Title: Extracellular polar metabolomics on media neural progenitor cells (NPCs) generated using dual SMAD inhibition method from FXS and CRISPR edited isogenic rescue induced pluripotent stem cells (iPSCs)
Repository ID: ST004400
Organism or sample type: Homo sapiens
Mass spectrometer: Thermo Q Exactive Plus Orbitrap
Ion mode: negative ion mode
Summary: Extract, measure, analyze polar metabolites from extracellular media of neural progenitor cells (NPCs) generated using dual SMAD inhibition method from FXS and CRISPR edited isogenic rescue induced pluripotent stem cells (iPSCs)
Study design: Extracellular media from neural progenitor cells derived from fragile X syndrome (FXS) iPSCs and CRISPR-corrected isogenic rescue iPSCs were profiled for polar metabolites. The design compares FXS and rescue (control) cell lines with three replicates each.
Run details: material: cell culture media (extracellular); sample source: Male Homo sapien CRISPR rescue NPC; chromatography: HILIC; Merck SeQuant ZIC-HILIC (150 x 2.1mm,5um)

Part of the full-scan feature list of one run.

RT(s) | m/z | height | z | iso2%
605 | 252.100 | 9.2e4 | - | -
605 | 158.071 | 8.9e4 | - | -
605 | 147.055 | 7.6e4 | - | -
605 | 132.983 | 7.3e4 | - | -
605 | 176.082 | 7.1e4 | - | -
605 | 157.030 | 7.0e4 | - | -
605 | 213.078 | 6.6e4 | - | -
605 | 135.019 | 6.3e4 | - | -
606 | 200.093 | 1.2e5 | - | -
608 | 134.959 | 1.4e5 | - | -
608 | 172.949 | 1.1e5 | - | -
609 | 91.029 | 6.7e5 | - | -
609 | 108.055 | 1.7e5 | - | -
609 | 94.976 | 1.6e5 | - | -
609 | 94.003 | 1.6e5 | - | -
609 | 177.041 | 8.1e4 | - | -
609 | 134.041 | 7.3e4 | - | -
609 | 162.030 | 7.3e4 | - | -
609 | 167.057 | 6.8e4 | - | -
609 | 137.071 | 6.8e4 | - | -
609 | 188.093 | 6.7e4 | - | -
611 | 130.086 | 7.1e5 | - | -
611 | 133.040 | 1.9e5 | - | -
611 | 116.024 | 1.5e5 | - | -
611 | 191.057 | 1.5e5 | - | -
611 | 89.013 | 1.4e5 | - | -
611 | 204.088 | 1.0e5 | - | -
611 | 199.061 | 9.6e4 | - | -
611 | 148.961 | 8.9e4 | - | -
611 | 217.072 | 7.8e4 | - | -
611 | 155.045 | 7.6e4 | - | -
611 | 377.086 | 7.2e4 | - | -
611 | 185.046 | 5.8e4 | - | -
612 | 180.066 | 7.3e4 | - | -
612 | 232.937 | 5.9e4 | - | -
613 | 94.976 | 1.5e5 | - | -
613 | 427.061 | 1.4e5 | - | -
613 | 118.903 | 7.7e4 | - | -
613 | 120.995 | 6.1e4 | - | -
613 | 157.030 | 6.1e4 | - | -
615 | 135.030 | 1.0e5 | - | -
615 | 231.941 | 1.0e5 | - | -
615 | 429.056 | 7.3e4 | - | -
615 | 163.049 | 6.2e4 | - | -
615 | 91.039 | 6.2e4 | - | -
615 | 421.066 | 7.6e4 | 1 | -
616 | 111.044 | 5.9e4 | - | -
619 | 219.562 | 6.3e5 | - | -
619 | 129.031 | 3.7e5 | - | -
619 | 119.024 | 2.5e5 | - | -
619 | 138.066 | 2.5e5 | - | -
619 | 228.089 | 1.5e5 | - | -
619 | 132.019 | 1.3e5 | - | -
619 | 155.035 | 1.2e5 | - | -
619 | 140.045 | 9.1e4 | - | -
619 | 117.045 | 8.4e4 | - | -
619 | 153.030 | 7.5e4 | - | -
619 | 162.959 | 6.9e4 | - | -
619 | 187.073 | 6.4e4 | - | -
619 | 171.077 | 6.2e4 | - | -
619 | 136.014 | 6.0e4 | - | -
621 | 74.023 | 3.7e5 | - | -
621 | 214.073 | 2.1e5 | - | -
621 | 158.035 | 1.1e5 | - | -
621 | 204.088 | 1.1e5 | - | -
621 | 114.027 | 6.7e4 | - | -
621 | 94.950 | 6.2e4 | - | -
622 | 425.081 | 1.4e5 | 1 | -
622 | 178.061 | 1.1e5 | - | -
622 | 220.064 | 1.1e5 | - | -
622 | 213.078 | 8.3e4 | - | -
622 | 217.072 | 6.8e4 | - | -
624 | 171.067 | 6.1e5 | - | -
624 | 133.059 | 1.3e5 | - | -
624 | 177.041 | 8.2e4 | - | -
624 | 162.030 | 8.0e4 | - | -
624 | 182.046 | 7.1e4 | - | -
624 | 167.057 | 6.4e4 | - | -
624 | 103.998 | 6.3e4 | - | -
624 | 192.077 | 6.0e4 | - | -
625 | 118.040 | 7.1e5 | - | -
625 | 157.051 | 6.5e5 | - | -
625 | 120.056 | 6.2e5 | - | -
625 | 133.050 | 6.2e5 | - | -
625 | 136.050 | 6.0e5 | - | -
625 | 130.040 | 5.8e5 | - | -
625 | 159.067 | 4.7e5 | - | -
625 | 189.077 | 3.4e5 | - | -
625 | 187.062 | 2.8e5 | - | -
625 | 172.062 | 2.8e5 | - | -
625 | 177.077 | 2.4e5 | - | -
625 | 146.035 | 2.4e5 | - | -
625 | 133.040 | 2.1e5 | - | -
625 | 116.024 | 2.0e5 | - | -
625 | 210.078 | 1.8e5 | - | -
625 | 135.030 | 1.8e5 | - | -
625 | 201.078 | 1.7e5 | - | -
625 | 161.082 | 1.6e5 | - | -
625 | 123.019 | 1.5e5 | - | -
625 | 183.067 | 1.5e5 | - | -
625 | 185.082 | 1.5e5 | - | -
625 | 150.030 | 1.5e5 | - | -
625 | 166.061 | 1.4e5 | - | -
625 | 196.062 | 1.4e5 | - | -
625 | 162.077 | 1.3e5 | - | -
625 | 119.060 | 1.3e5 | - | -
625 | 205.072 | 1.2e5 | - | -
625 | 96.055 | 1.2e5 | - | -
625 | 164.082 | 1.1e5 | - | -
625 | 176.057 | 1.1e5 | - | -
625 | 158.071 | 1.1e5 | - | -
625 | 135.019 | 1.1e5 | - | -
625 | 146.054 | 1.1e5 | - | -
625 | 199.073 | 1.1e5 | - | -
625 | 135.066 | 1.1e5 | - | -
625 | 211.073 | 1.0e5 | - | -
625 | 199.062 | 9.8e4 | - | -
625 | 172.964 | 9.6e4 | - | -
625 | 191.093 | 9.3e4 | - | -
625 | 229.084 | 9.2e4 | - | -
625 | 203.093 | 8.7e4 | - | -
625 | 176.046 | 8.7e4 | - | -
625 | 176.082 | 8.6e4 | - | -
625 | 212.057 | 7.6e4 | - | -
625 | 218.068 | 7.6e4 | - | -
625 | 201.089 | 7.3e4 | - | -
625 | 195.905 | 6.8e4 | - | -
626 | 160.051 | 3.1e5 | - | -
626 | 198.078 | 2.6e5 | - | -
626 | 146.071 | 2.5e5 | - | -
626 | 89.013 | 1.7e5 | - | -
626 | 225.089 | 1.6e5 | 1 | -
626 | 172.969 | 1.3e5 | - | -
626 | 165.077 | 1.1e5 | - | -
626 | 230.104 | 1.0e5 | - | -
626 | 149.035 | 1.0e5 | - | -
626 | 215.093 | 8.4e4 | - | -
626 | 117.054 | 7.4e4 | - | -
626 | 244.084 | 7.3e4 | - | -
626 | 137.071 | 7.2e4 | - | -
626 | 227.068 | 6.4e4 | - | -
626 | 179.034 | 6.2e4 | - | -
626 | 220.084 | 6.0e4 | - | -
628 | 94.976 | 1.6e5 | - | -
628 | 147.029 | 1.4e5 | - | -
628 | 152.970 | 1.0e5 | - | -
628 | 180.957 | 9.4e4 | - | -
628 | 78.973 | 6.7e4 | - | -
628 | 122.060 | 5.9e4 | - | -
628 | 180.066 | 5.9e4 | - | -
629 | 175.953 | 8.9e4 | - | -
629 | 252.930 | 7.6e4 | - | -
629 | 162.959 | 6.9e4 | - | -
629 | 136.935 | 5.8e4 | - | -
630 | 294.888 | 1.9e5 | - | -
631 | 234.921 | 3.6e5 | - | -
631 | 311.902 | 2.1e5 | 1 | -
631 | 194.939 | 1.9e5 | - | -
631 | 312.899 | 1.4e5 | - | -
631 | 147.055 | 9.6e4 | - | -
631 | 95.012 | 9.1e4 | - | -
631 | 126.018 | 7.0e4 | - | -
631 | 156.066 | 6.4e4 | - | -
631 | 372.866 | 6.0e4 | - | -
631 | 232.937 | 5.9e4 | - | -
631 | 392.863 | 5.9e4 | - | -
632 | 94.992 | 3.3e5 | - | -
632 | 168.980 | 1.5e5 | - | -
632 | 172.964 | 1.1e5 | - | -
632 | 212.057 | 7.2e4 | - | -
632 | 142.040 | 7.2e4 | - | -
634 | 74.023 | 3.9e5 | - | -
634 | 370.869 | 2.4e5 | - | -
634 | 150.041 | 7.3e4 | - | -
635 | 89.013 | 8.6e4 | - | -
635 | 158.035 | 7.3e4 | - | -
635 | 177.041 | 6.4e4 | - | -
635 | 172.976 | 6.3e4 | - | -
635 | 107.049 | 6.0e4 | - | -
636 | 94.971 | 6.8e4 | - | -
638 | 313.931 | 7.8e4 | - | -
638 | 154.050 | 7.1e4 | - | -
639 | 74.992 | 4.2e5 | - | -
639 | 172.969 | 1.3e5 | - | -
639 | 163.049 | 6.3e4 | - | -
641 | 91.029 | 5.6e5 | - | -
641 | 80.964 | 5.5e5 | - | -
641 | 94.992 | 3.5e5 | - | -
641 | 94.003 | 1.5e5 | - | -
641 | 135.030 | 1.5e5 | - | -
641 | 110.043 | 9.9e4 | - | -
641 | 371.869 | 7.9e4 | - | -
642 | 85.028 | 5.3e5 | - | -
642 | 293.891 | 3.0e5 | 1 | -
642 | 200.986 | 2.4e5 | - | -
642 | 134.041 | 7.9e4 | - | -
642 | 187.108 | 7.6e4 | - | -
642 | 328.925 | 1.4e5 | 1 | -
644 | 97.028 | 5.0e5 | - | -
644 | 341.109 | 4.9e5 | 1 | -
644 | 579.208 | 1.1e5 | - | -
644 | 95.012 | 1.1e5 | - | -
644 | 111.044 | 6.7e4 | - | -
644 | 167.034 | 6.5e4 | - | -
644 | 132.041 | 6.3e4 | - | -
644 | 78.973 | 5.9e4 | - | -
645 | 94.983 | 1.7e5 | - | -
645 | 170.081 | 7.4e4 | - | -
645 | 544.847 | 1.2e5 | - | -
645 | 411.090 | 9.9e4 | - | -
645 | 640.835 | 8.7e4 | - | -
647 | 137.939 | 7.3e5 | - | -
647 | 94.992 | 3.5e5 | - | -
647 | 297.153 | 3.3e5 | 1 | 5
647 | 562.858 | 3.3e5 | 1 | 27
647 | 339.200 | 3.1e5 | 1 | 4
647 | 288.950 | 2.8e5 | - | -
647 | 388.892 | 2.6e5 | 1 | 16
647 | 139.006 | 2.2e5 | - | -
647 | 466.869 | 2.2e5 | 1 | 17
647 | 135.011 | 1.4e5 | - | -
647 | 248.080 | 1.3e5 | 2 | -
647 | 142.980 | 1.2e5 | - | -
647 | 336.899 | 1.2e5 | 1 | 13
647 | 485.134 | 1.1e5 | 1 | 10
647 | 139.937 | 1.1e5 | - | -
647 | 499.150 | 1.1e5 | 1 | -
647 | 109.941 | 9.3e4 | - | -
647 | 340.931 | 8.9e4 | - | -
647 | 76.990 | 8.9e4 | - | -
647 | 166.017 | 8.6e4 | - | -
647 | 179.034 | 7.1e4 | - | -
647 | 259.013 | 6.6e4 | - | -
647 | 238.870 | 6.6e4 | 1 | 71
647 | 118.003 | 6.5e4 | - | -
647 | 258.921 | 6.5e4 | - | -
647 | 396.865 | 6.4e4 | - | -
647 | 262.953 | 6.4e4 | - | -
647 | 474.843 | 5.9e4 | - | -
647 | 157.030 | 5.7e4 | - | -
647 | 426.880 | 1.5e5 | - | -
647 | 287.953 | 6.7e4 | - | -
647 | 366.927 | 6.7e4 | 1 | -
648 | 331.892 | 1.0e5 | - | -
648 | 408.870 | 8.9e4 | 1 | -
648 | 176.046 | 7.6e4 | - | -
648 | 332.889 | 6.9e4 | - | -
648 | 116.906 | 6.5e4 | - | -
648 | 153.055 | 6.3e4 | - | -
648 | 288.352 | 5.8e4 | - | -
648 | 254.919 | 1.1e5 | - | -
649 | 118.941 | 3.4e5 | - | -
651 | 98.963 | 7.2e5 | - | -
651 | 80.964 | 6.0e5 | - | -
651 | 96.953 | 1.8e5 | - | -
651 | 96.949 | 1.4e5 | - | -
651 | 97.963 | 1.4e5 | - | -
651 | 130.035 | 7.5e4 | - | -
651 | 75.993 | 6.0e4 | - | -
652 | 97.958 | 6.3e5 | - | -
652 | 191.019 | 6.3e5 | - | -
652 | 236.883 | 3.1e5 | - | -
652 | 314.863 | 2.9e5 | - | -
652 | 135.030 | 2.3e5 | - | -
652 | 136.939 | 2.2e5 | - | -
652 | 176.941 | 1.9e5 | - | -
652 | 196.931 | 1.7e5 | - | -
652 | 94.983 | 1.4e5 | - | -
652 | 330.842 | 1.3e5 | - | -
652 | 152.917 | 1.1e5 | - | -
652 | 352.959 | 1.1e5 | 1 | -
652 | 218.944 | 9.8e4 | - | -
652 | 218.905 | 9.0e4 | - | -
652 | 134.041 | 8.2e4 | - | -
652 | 259.839 | 7.4e4 | - | -
652 | 150.055 | 7.0e4 | - | -
652 | 95.983 | 6.8e4 | - | -
652 | 152.034 | 6.2e4 | - | -
652 | 182.963 | 5.8e4 | - | -
652 | 111.044 | 5.8e4 | - | -
653 | 254.894 | 1.7e5 | - | -
654 | 118.941 | 4.2e5 | - | -
654 | 129.031 | 3.8e5 | - | -
654 | 156.926 | 2.8e5 | - | -
654 | 176.916 | 2.2e5 | - | -
654 | 195.926 | 1.7e5 | - | -
654 | 336.859 | 1.5e5 | - | -
654 | 76.003 | 1.3e5 | - | -
654 | 434.813 | 1.1e5 | 1 | 39
654 | 139.969 | 1.0e5 | - | -
654 | 114.027 | 9.4e4 | - | -
654 | 163.049 | 8.6e4 | - | -
654 | 120.995 | 8.5e4 | - | -
654 | 158.126 | 8.5e4 | - | -
654 | 450.791 | 5.9e4 | - | -
655 | 93.033 | 5.5e5 | - | -
655 | 172.969 | 1.5e5 | - | -
655 | 336.847 | 1.0e5 | - | -
655 | 138.055 | 8.3e4 | - | -
655 | 167.034 | 7.5e4 | - | -
655 | 212.057 | 6.4e4 | - | -
655 | 238.879 | 7.8e4 | - | -
657 | 96.962 | 5.0e5 | - | -
657 | 186.078 | 4.3e5 | - | -
657 | 144.056 | 2.6e5 | - | -
657 | 158.046 | 2.1e5 | - | -
657 | 164.046 | 1.8e5 | - | -
657 | 156.056 | 1.4e5 | - | -
657 | 165.077 | 1.3e5 | - | -
657 | 158.035 | 1.2e5 | - | -
657 | 158.071 | 1.2e5 | - | -
657 | 135.019 | 9.8e4 | - | -
657 | 238.891 | 9.1e4 | - | -
657 | 166.017 | 8.0e4 | - | -
657 | 162.030 | 6.9e4 | - | -
657 | 158.054 | 6.6e4 | - | -
657 | 74.989 | 6.3e4 | - | -
657 | 257.115 | 5.9e4 | - | -
657 | 254.991 | 5.1e5 | - | -
657 | 312.894 | 7.4e4 | - | -
658 | 254.911 | 6.1e5 | - | -
658 | 253.914 | 5.7e5 | - | -
658 | 332.969 | 2.0e5 | 1 | -
658 | 271.925 | 1.2e5 | - | -
658 | 272.922 | 1.1e5 | - | -
658 | 103.998 | 8.1e4 | - | -
658 | 120.971 | 7.8e4 | - | -
658 | 185.154 | 6.6e4 | - | -
658 | 274.897 | 5.9e4 | - | -
658 | 330.892 | 4.0e5 | - | -
658 | 408.870 | 8.3e4 | - | -
658 | 332.889 | 7.2e4 | - | -
659 | 348.903 | 7.2e5 | 1 | 15
659 | 248.080 | 2.0e5 | 2 | -
660 | 426.880 | 1.7e5 | 1 | 20
661 | 297.153 | 3.6e5 | 1 | 4
661 | 339.200 | 3.3e5 | 1 | 4
661 | 139.006 | 3.0e5 | - | -
661 | 135.011 | 1.5e5 | - | -
661 | 336.899 | 1.4e5 | 1 | 11
661 | 485.134 | 1.3e5 | 1 | 9
661 | 109.941 | 1.1e5 | - | -
661 | 190.017 | 9.8e4 | - | -
661 | 162.955 | 9.5e4 | - | -
661 | 259.013 | 8.2e4 | - | -
661 | 189.040 | 7.7e4 | - | -
661 | 152.034 | 6.8e4 | - | -
661 | 562.858 | 5.3e5 | 1 | 23
661 | 388.892 | 3.3e5 | 1 | 15
661 | 466.869 | 2.7e5 | 1 | 18
661 | 265.148 | 2.2e5 | - | -
661 | 544.847 | 1.5e5 | 1 | 28
661 | 640.835 | 1.2e5 | 1 | 31
661 | 499.150 | 1.2e5 | 1 | -
661 | 411.090 | 1.1e5 | 1 | -
661 | 474.843 | 9.3e4 | 1 | -
661 | 396.866 | 8.2e4 | 1 | -
661 | 440.132 | 7.9e4 | 1 | -
662 | 208.934 | 7.2e5 | - | -
662 | 94.992 | 4.2e5 | - | -
662 | 108.019 | 4.2e5 | - | -
662 | 124.050 | 3.9e5 | - | -
662 | 107.024 | 3.7e5 | - | -
662 | 210.931 | 3.1e5 | - | -
662 | 173.082 | 2.2e5 | - | -
662 | 166.061 | 1.9e5 | - | -
662 | 237.091 | 1.8e5 | - | -
662 | 94.003 | 1.5e5 | - | -
662 | 134.071 | 1.5e5 | - | -
662 | 135.066 | 1.2e5 | - | -
662 | 137.046 | 1.2e5 | - | -
662 | 204.088 | 1.2e5 | - | -
662 | 191.093 | 1.1e5 | - | -
662 | 140.045 | 1.1e5 | - | -
662 | 203.093 | 1.0e5 | - | -
662 | 213.078 | 9.5e4 | - | -
662 | 132.029 | 9.2e4 | - | -
662 | 110.043 | 9.0e4 | - | -
662 | 98.035 | 8.9e4 | - | -
662 | 209.934 | 8.0e4 | - | -
662 | 151.061 | 7.6e4 | - | -
662 | 126.018 | 7.4e4 | - | -
662 | 94.040 | 6.5e4 | - | -
662 | 220.101 | 5.8e4 | - | -
664 | 133.050 | 5.0e5 | - | -
664 | 198.078 | 2.9e5 | - | -
664 | 213.089 | 1.6e5 | - | -
664 | 191.057 | 1.3e5 | - | -
664 | 205.072 | 1.1e5 | - | -
664 | 176.082 | 8.9e4 | - | -
664 | 172.051 | 8.5e4 | - | -
664 | 190.061 | 8.3e4 | - | -
664 | 212.057 | 7.7e4 | - | -
664 | 181.050 | 7.3e4 | - | -
664 | 215.093 | 7.0e4 | - | -
664 | 153.030 | 6.4e4 | - | -
664 | 222.078 | 6.0e4 | - | -
664 | 195.051 | 5.8e4 | - | -
665 | 173.008 | 6.7e4 | - | -
665 | 153.055 | 6.1e4 | - | -
